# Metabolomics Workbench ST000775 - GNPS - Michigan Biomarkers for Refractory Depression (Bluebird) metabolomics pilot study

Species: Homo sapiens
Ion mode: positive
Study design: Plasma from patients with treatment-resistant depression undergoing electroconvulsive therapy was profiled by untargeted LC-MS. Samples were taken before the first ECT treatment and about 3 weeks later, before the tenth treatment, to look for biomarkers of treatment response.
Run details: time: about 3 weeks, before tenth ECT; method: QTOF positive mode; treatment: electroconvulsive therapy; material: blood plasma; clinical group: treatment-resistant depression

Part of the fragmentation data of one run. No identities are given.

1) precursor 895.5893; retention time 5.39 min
184.0738,0.21
683.5562,0.01
701.5577,1.00
895.5942,0.19

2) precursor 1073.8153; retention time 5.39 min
540.4680,0.01
625.5181,0.17
625.5630,0.02
664.4379,0.01
664.4700,0.13
723.5422,1.00
724.5212,0.03
724.5516,0.02
725.5453,0.01
842.4576,0.03
1011.4430,0.02
1073.8160,0.38

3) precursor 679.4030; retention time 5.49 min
59.0626,0.66
184.0723,1.00
185.0737,0.31
186.0766,0.09
621.3353,0.07
621.3670,0.09
677.2090,0.08

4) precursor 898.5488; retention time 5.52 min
184.0728,0.11
704.5168,1.00
711.5453,0.01
799.5804,0.01
800.5262,0.01
836.4948,0.02
898.5475,0.23

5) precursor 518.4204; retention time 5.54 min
100.1124,0.02
165.0908,0.03
167.0731,0.04
181.0764,0.02
207.1100,0.04
293.2319,0.01
324.2597,0.08
413.3504,0.04
419.3532,0.07
431.3558,1.00
518.4188,0.36

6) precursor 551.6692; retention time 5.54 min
59.0598,0.02
104.9935,0.03
107.0855,0.02
469.3232,0.04
469.3647,1.00
551.6760,0.05

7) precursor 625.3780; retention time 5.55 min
93.0694,0.01
116.9684,0.13
134.9784,0.01
152.9854,0.01
195.0367,1.00
195.0773,0.02
237.0801,0.11
341.3023,0.03
341.3185,0.03
431.1172,0.07
431.3523,0.02
431.3659,0.03
608.4335,0.03
625.3818,0.68

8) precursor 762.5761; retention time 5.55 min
184.0747,0.21
311.3175,0.01
337.2839,0.02
528.4955,0.02
621.4778,0.02
621.5035,0.01
652.4859,0.03
704.5176,1.00
704.6348,0.02
711.5312,0.02
762.5663,0.51

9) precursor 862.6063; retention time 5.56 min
184.0746,0.10
585.5239,0.01
802.4746,0.01
804.5532,1.00
862.6065,0.13

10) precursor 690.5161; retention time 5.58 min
86.0968,0.01
124.9997,0.02
184.0740,1.00
185.0769,0.18
672.5522,0.04
688.3477,0.01

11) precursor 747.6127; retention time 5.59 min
184.0731,0.51
671.5292,0.01
689.5561,1.00
729.5669,0.01
729.5892,0.03
745.2678,0.01

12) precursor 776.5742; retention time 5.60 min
146.9825,0.06
184.0731,0.13
266.9987,0.05
281.0537,0.15
341.0169,0.13
355.0714,0.36
371.1011,0.35
429.0890,0.16
445.1201,0.18
503.1066,0.13
571.4696,0.09
593.4529,0.94
717.4446,1.00
741.1964,0.11

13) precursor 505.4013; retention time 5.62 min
59.0632,0.53
165.0885,0.02
167.0691,0.02
195.0366,0.03
203.1029,0.01
428.3700,0.05
445.3762,0.10
505.3983,1.00

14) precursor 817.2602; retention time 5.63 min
59.0629,0.08
179.1043,0.01
184.0730,0.03
219.1703,0.02
371.0561,0.03
730.5327,0.13
759.5624,0.04
759.5928,0.01
776.5206,0.01
800.4983,0.01
800.5242,0.03
800.5588,0.03
817.2567,1.00

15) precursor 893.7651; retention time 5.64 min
165.0907,0.18
429.3720,0.57
430.3722,0.17
447.4045,0.07
613.5211,0.21
614.5057,0.15
614.5268,0.36
615.5238,0.47
616.5296,1.00
753.5144,0.07
776.5320,0.08
876.5422,0.22
876.5770,0.07
893.7668,0.23

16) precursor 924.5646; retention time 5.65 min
184.0734,0.12
730.5376,1.00
924.5646,0.28

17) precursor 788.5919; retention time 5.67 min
184.0745,0.15
730.5389,1.00
788.5908,0.20

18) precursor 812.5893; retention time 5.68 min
184.0730,0.15
627.5400,0.01
754.5375,1.00
812.5867,0.33

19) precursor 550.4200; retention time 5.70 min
142.0282,0.01
155.0107,0.02
229.1778,0.02
335.2515,0.03
356.3589,0.01
378.4107,0.30
396.4016,0.02
396.4232,0.12
476.3833,0.01
476.3925,0.03
532.4012,0.05
532.4182,0.09
548.6918,0.05
550.4248,1.00

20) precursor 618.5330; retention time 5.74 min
103.0366,0.02
123.0053,0.03
141.0191,1.00
159.0277,0.52
159.0432,0.09
177.0390,0.58
413.4135,0.05
531.3802,0.16
531.4128,0.43
583.5015,0.23

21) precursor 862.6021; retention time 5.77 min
184.0737,0.12
516.3007,0.03
520.5075,0.01
526.3286,0.01
602.5228,0.01
677.5500,0.01
780.5540,0.01
802.5237,0.02
802.5614,0.03
804.5535,1.00
818.5190,0.03
845.5375,0.01
862.6022,0.26

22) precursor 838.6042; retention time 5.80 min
184.0744,0.13
780.5531,1.00
838.6060,0.15

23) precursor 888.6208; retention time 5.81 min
184.0732,0.11
830.5702,1.00
888.6135,0.18

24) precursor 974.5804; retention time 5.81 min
184.0735,0.11
780.5528,1.00
974.5827,0.20

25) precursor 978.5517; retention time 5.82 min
116.9679,0.04
184.0710,0.07
195.0367,1.00
780.5424,0.18
782.5341,0.02
783.5372,0.02
783.5654,0.09
784.5739,0.65
814.5071,0.03
853.5487,0.06
918.5164,0.06
934.5733,0.05
961.5221,0.03
978.5588,0.17

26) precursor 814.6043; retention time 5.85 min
184.0739,0.15
756.5538,1.00
814.6060,0.18

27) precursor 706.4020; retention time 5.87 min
125.0008,0.03
184.0747,1.00
185.0776,0.46
186.0790,0.36
187.0819,0.05
688.5720,0.05
704.3231,0.03

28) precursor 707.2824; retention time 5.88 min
86.0989,0.02
124.9999,0.04
184.0741,1.00
185.0774,0.49
186.0787,0.52
187.0824,0.12
188.0850,0.04
650.5066,0.03
689.5818,0.03
703.5660,0.03
704.5744,0.04

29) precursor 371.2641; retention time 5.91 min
70.0688,0.03
79.0523,0.03
86.1002,0.02
162.9489,0.37
195.0360,0.11
222.0161,0.07
240.0327,0.05
259.1946,0.05
264.2657,0.20
268.2661,0.04
329.0132,0.05
362.2567,0.33
362.2798,0.07
371.2659,1.00

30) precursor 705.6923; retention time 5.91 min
86.0979,0.02
125.0005,0.05
184.0741,1.00
185.0770,0.51
186.0784,0.25
687.5687,0.08
703.3199,0.05

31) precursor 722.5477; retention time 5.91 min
184.0732,0.04
264.2690,0.02
280.2631,0.03
346.0066,0.02
462.7903,0.01
462.8057,0.03
502.4972,0.10
520.5056,0.11
521.5107,0.02
652.4373,0.01
682.4487,0.05
693.0153,0.08
693.5181,0.03
722.5485,1.00

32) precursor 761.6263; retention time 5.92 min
184.0739,0.29
685.5614,0.01
703.5737,1.00
761.6200,0.18

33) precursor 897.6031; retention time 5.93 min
184.0737,0.20
703.5746,1.00
897.6021,0.18

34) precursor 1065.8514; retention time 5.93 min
184.0733,0.17
542.4885,0.05
542.5250,0.01
666.4766,0.15
667.4815,0.03
703.5764,1.00
704.5671,0.06
704.5867,0.02
725.5593,0.73
726.5240,0.01
726.5709,0.03
726.6077,0.01
782.5524,0.01
1065.8438,0.13

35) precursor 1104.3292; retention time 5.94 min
184.0742,0.15
542.4891,0.04
619.4536,0.04
666.4699,0.09
666.4979,0.04
703.5731,1.00
704.5854,0.11
725.5595,0.76
726.5510,0.14
726.5804,0.06
780.5662,0.04
802.5421,0.05
803.5628,0.04
1104.3381,0.46

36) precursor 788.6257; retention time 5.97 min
124.9998,0.01
184.0738,0.24
361.2735,0.01
500.3181,0.01
502.3279,0.01
599.4976,0.01
603.5333,0.10
605.5156,0.01
647.5017,0.26
728.5237,0.01
730.5361,0.04
782.5688,0.02
786.0907,0.01
788.6223,1.00

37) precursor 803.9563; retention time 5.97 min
124.9996,0.01
146.9831,0.02
184.0733,0.47
185.0772,0.05
599.5027,0.03
620.4709,0.05
621.4863,0.12
744.4728,0.04
744.5531,0.05
745.4720,0.10
745.5552,1.00
782.5673,0.44
783.5725,0.45
784.5729,0.09

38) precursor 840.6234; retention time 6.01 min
184.0743,0.13
782.5649,1.00
840.6157,0.16

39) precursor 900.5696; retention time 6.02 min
184.0744,0.11
706.5359,1.00
900.5624,0.23

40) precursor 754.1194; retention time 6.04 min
184.0729,0.92
568.5027,0.25
569.5115,0.19
692.4972,0.23
694.4948,0.20
694.5224,0.18
695.4659,0.20
703.5871,0.18
707.5528,0.23
719.4589,0.34
725.5617,0.34
729.5996,0.65
730.5909,0.18
751.5711,1.00

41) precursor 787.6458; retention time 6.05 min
184.0737,0.24
185.0778,0.01
727.5625,0.02
729.5894,1.00

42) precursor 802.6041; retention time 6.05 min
146.9824,0.01
184.0735,0.22
219.1745,0.07
220.1771,0.03
597.4846,0.02
619.4658,0.23
743.4601,0.22
744.5524,1.00
785.5332,0.02

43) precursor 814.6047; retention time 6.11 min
184.0738,0.21
628.5376,0.01
629.5411,0.06
673.5153,0.02
754.5338,0.04
756.5533,1.00

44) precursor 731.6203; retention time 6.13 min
125.0006,0.03
184.0742,1.00
185.0771,0.28
186.0793,0.10
713.5944,0.02
729.2838,0.01

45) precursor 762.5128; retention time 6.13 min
164.0117,0.07
184.0749,0.87
496.3484,0.11
549.4707,0.10
621.4798,0.26
621.4983,0.42
621.5199,0.23
703.4539,0.09
703.5601,0.09
704.5709,0.37
704.6035,0.12
732.5573,0.73
754.5205,0.16
762.5076,1.00

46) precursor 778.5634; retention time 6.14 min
184.0740,0.46
185.0772,0.03
573.4982,0.02
595.4738,0.11
719.4653,0.11
720.5464,0.02
720.5806,0.02
732.5508,1.00
733.5525,0.77
734.5544,0.04

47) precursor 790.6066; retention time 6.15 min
184.0743,0.17
369.3516,0.04
404.3880,0.02
732.5511,1.00
790.6014,0.16

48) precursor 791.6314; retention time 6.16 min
184.0744,0.16
185.0767,0.03
369.3524,0.02
370.3578,0.02
732.5497,0.09
733.5572,1.00
754.5353,0.01

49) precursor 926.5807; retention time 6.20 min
184.0742,0.11
732.5532,1.00
926.5754,0.28

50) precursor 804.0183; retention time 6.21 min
124.9999,0.01
146.9814,0.01
184.0739,0.68
185.0771,0.07
186.0771,0.01
599.5027,0.02
621.4846,0.17
745.4766,0.18
758.5660,0.03
782.5641,0.94
783.5665,1.00
784.5757,0.40
801.9770,0.01

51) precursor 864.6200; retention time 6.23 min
184.0740,0.12
806.5684,1.00
864.6177,0.17

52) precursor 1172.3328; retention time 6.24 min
184.0741,0.10
621.4858,0.04
721.4690,0.04
745.4755,0.10
758.5712,0.39
770.5632,0.06
780.5502,0.49
781.5572,0.06
782.5654,0.68
783.5655,0.09
804.5509,1.00
805.5549,0.09
828.5464,0.04
1172.3369,0.35

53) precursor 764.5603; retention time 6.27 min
184.0733,0.04
313.2740,0.01
579.5334,0.30
623.5029,1.00
758.5652,0.02

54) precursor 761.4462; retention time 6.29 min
86.0973,0.02
125.0007,0.03
184.0741,1.00
185.0768,0.49
186.0785,0.36
187.0807,0.05
759.1323,0.08

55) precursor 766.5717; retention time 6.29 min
184.0737,0.35
581.5391,0.05
623.4990,0.03
624.5071,0.05
625.5092,0.35
758.5667,1.00
764.1135,0.01
766.5663,0.94

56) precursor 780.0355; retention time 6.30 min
125.0007,0.01
184.0737,0.55
185.0765,0.08
575.5007,0.02
597.4845,0.05
721.4802,0.08
758.5682,0.69
759.5728,1.00
760.5731,0.49
780.0427,0.02

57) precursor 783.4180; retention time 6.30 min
86.0982,0.03
125.0005,0.08
166.0636,0.01
184.0741,1.00
184.9635,0.04
185.0770,0.37
496.3381,0.03
497.3378,0.03
527.3311,0.02
600.5071,0.01
781.0613,0.15

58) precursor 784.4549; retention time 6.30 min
86.0978,0.02
125.0006,0.04
184.0740,1.00
185.0769,0.44
186.0780,0.17
782.0566,0.10

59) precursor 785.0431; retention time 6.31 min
86.0978,0.02
124.9999,0.04
184.0738,1.00
185.0768,0.31
186.0779,0.14
782.0540,0.02

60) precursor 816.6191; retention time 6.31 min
184.0739,0.15
758.5677,1.00
816.6210,0.14

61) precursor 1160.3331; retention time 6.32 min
184.0741,0.13
597.4603,0.03
721.4838,0.06
745.4804,0.03
758.5690,0.75
759.5656,0.10
759.6131,0.03
780.5506,1.00
781.5511,0.16
782.5616,0.38
783.5932,0.04
804.5453,0.56
805.5707,0.05
1160.3359,0.41

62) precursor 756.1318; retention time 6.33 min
86.0979,0.02
125.0014,0.04
184.0728,1.00
185.0771,0.04
496.3243,0.02
754.0960,0.02
754.1588,0.03

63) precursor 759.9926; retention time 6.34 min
86.0980,0.04
125.0006,0.10
166.0629,0.02
184.0736,1.00
184.8501,0.01
184.9632,0.04
185.0761,0.34
186.0779,0.03
496.3367,0.02
497.3419,0.02
576.5007,0.01
757.1382,0.06
758.1405,0.01

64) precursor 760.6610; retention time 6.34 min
86.0981,0.04
125.0004,0.08
166.0628,0.02
184.0736,1.00
184.9627,0.04
185.0761,0.54
186.0778,0.36
496.3405,0.01
497.3407,0.03
498.3436,0.03
503.3333,0.01
504.3337,0.01
577.5089,0.02
758.1381,0.17

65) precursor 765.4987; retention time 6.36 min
579.5344,0.16
580.5368,0.36
623.5012,0.08
624.5058,1.00

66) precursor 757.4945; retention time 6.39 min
184.0729,1.00
185.0768,0.12

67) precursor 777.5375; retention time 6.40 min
184.0732,0.08
185.0765,0.01
478.3301,0.08
502.3297,0.13
575.5044,0.04
637.4249,0.01
649.4244,0.05
664.2691,0.02
737.4445,0.03
746.5468,0.02
747.5720,0.01
758.5596,0.05
759.5894,0.01
777.5472,1.00

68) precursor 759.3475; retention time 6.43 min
86.0987,0.03
125.0014,0.07
166.0640,0.01
184.0749,1.00
184.9634,0.02
185.0775,0.37
496.3391,0.02
497.3396,0.03
503.3356,0.01
576.5098,0.02
757.1395,0.13

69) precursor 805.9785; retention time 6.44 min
146.9840,0.03
184.0747,0.96
185.0771,0.06
601.5190,0.06
623.4973,0.27
746.4782,0.03
747.4995,0.40
747.5725,0.45
758.5718,0.04
759.5616,0.03
782.5621,0.03
784.5839,0.83
785.5877,1.00
786.5941,0.32

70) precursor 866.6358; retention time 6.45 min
184.0749,0.12
808.5853,1.00
866.6352,0.18

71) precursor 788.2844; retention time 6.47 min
125.0016,0.05
184.0741,1.00
185.0762,0.48
186.0781,0.39
187.0821,0.08
601.5192,0.03
603.5402,0.03
768.5531,0.03
784.5852,0.33
785.5852,0.08
786.0767,0.05

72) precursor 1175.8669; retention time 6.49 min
184.0738,0.08
746.5677,0.03
747.5688,0.04
758.5697,0.13
759.5760,0.06
782.5665,0.09
783.5665,0.04
784.5826,1.00
785.5894,0.26
786.5877,0.06
807.5688,0.04
808.5762,0.12
809.5826,0.07
1175.8547,0.03

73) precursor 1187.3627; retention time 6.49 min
184.0727,0.10
623.4987,0.04
746.5705,0.02
747.4913,0.07
758.5732,0.05
772.5792,0.10
782.5737,0.04
784.5815,0.99
785.5892,0.14
806.5646,1.00
807.5707,0.15
808.5789,0.08
809.5844,0.03
1187.3656,0.27

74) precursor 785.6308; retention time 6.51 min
86.0982,0.05
125.0008,0.11
166.0631,0.02
184.0736,1.00
184.8510,0.06
184.8670,0.02
184.9631,0.07
185.0759,0.40
496.3385,0.04
497.3411,0.05
528.3444,0.01
529.3461,0.02
602.5197,0.04
783.0721,0.24

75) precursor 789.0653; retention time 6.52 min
124.9992,0.04
184.0733,1.00
185.0751,0.39
186.0778,0.34
187.0808,0.10
603.5436,0.04
731.6053,0.03
747.5825,0.04
758.5957,0.03
774.5922,0.04
784.5712,0.03
785.5800,0.34
786.5881,0.03
789.0613,0.08

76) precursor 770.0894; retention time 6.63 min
86.0981,0.01
125.0001,0.04
184.0738,1.00
185.0763,0.19
186.0780,0.03
734.5598,0.02
767.1146,0.02

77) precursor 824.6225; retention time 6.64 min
184.0737,0.23
185.0773,0.02
766.5744,0.75
824.6104,1.00

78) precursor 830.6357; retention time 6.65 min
184.0740,0.15
647.5006,0.04
771.4921,0.05
772.5837,1.00

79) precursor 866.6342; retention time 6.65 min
184.0738,0.11
681.5826,0.02
808.5834,1.00

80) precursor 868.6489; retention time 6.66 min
184.0735,0.11
769.5928,0.02
810.5987,1.00
868.6464,0.21

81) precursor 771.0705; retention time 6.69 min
86.0979,0.02
125.0004,0.04
184.0740,1.00
185.0772,0.28
186.0782,0.12
723.4938,0.02
758.5776,0.02
760.5799,0.15
761.5867,0.12
762.5923,0.14
763.5955,0.09
764.5941,0.02
768.1281,0.02
768.5819,0.02

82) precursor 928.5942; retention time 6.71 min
184.0741,0.18
734.5698,1.00
760.5890,0.19
782.5607,0.01
786.5831,0.02
868.5475,0.01
868.5828,0.02
928.6073,0.36

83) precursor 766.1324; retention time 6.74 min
184.0737,0.37
185.0770,0.03
186.0792,0.03
187.0814,0.01
341.3037,0.04
480.3340,0.01
580.5368,0.03
623.5212,0.01
625.5176,1.00
707.5021,0.03
764.1428,0.01

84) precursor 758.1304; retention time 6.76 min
86.0978,0.01
125.0004,0.02
184.0736,1.00
185.0764,0.04
739.6129,0.02

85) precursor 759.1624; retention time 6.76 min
86.0987,0.01
125.0005,0.03
184.0738,1.00
185.0767,0.14
186.0759,0.02
757.1398,0.01

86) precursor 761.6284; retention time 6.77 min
86.0980,0.04
125.0004,0.11
166.0631,0.02
184.0733,1.00
184.8510,0.05
184.8643,0.03
184.9626,0.07
185.0754,0.37
496.3391,0.04
497.3425,0.05
504.3447,0.02
505.3459,0.03
578.5204,0.04
759.1490,0.21

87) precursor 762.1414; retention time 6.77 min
86.0980,0.03
125.0001,0.07
166.0629,0.01
184.0737,1.00
185.0765,0.34
186.0779,0.07
497.3415,0.01
759.1407,0.05
760.1364,0.03

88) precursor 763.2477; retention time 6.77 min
86.0974,0.02
125.0006,0.04
184.0741,1.00
185.0770,0.38
186.0782,0.24
187.0812,0.02
760.1461,0.02
761.1443,0.03

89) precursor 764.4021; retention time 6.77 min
184.0737,1.00
185.0769,0.53
186.0774,0.52
187.0809,0.12
579.5336,0.37
762.1339,0.05

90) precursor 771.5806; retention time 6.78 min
125.0011,0.02
184.0738,1.00
185.0769,0.16
577.5208,0.02
599.5014,0.07
723.4932,0.12
760.5848,0.61
761.5854,0.08
762.5766,0.02
763.6008,0.03
769.1401,0.03

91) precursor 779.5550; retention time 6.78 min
184.0742,0.03
478.3299,0.10
504.3437,0.14
577.5150,0.06
638.4299,0.03
638.5496,0.02
651.4313,0.05
651.4765,0.01
720.5305,0.04
739.4486,0.02
760.5816,0.04
761.5833,0.02
765.4913,0.02
779.5594,1.00
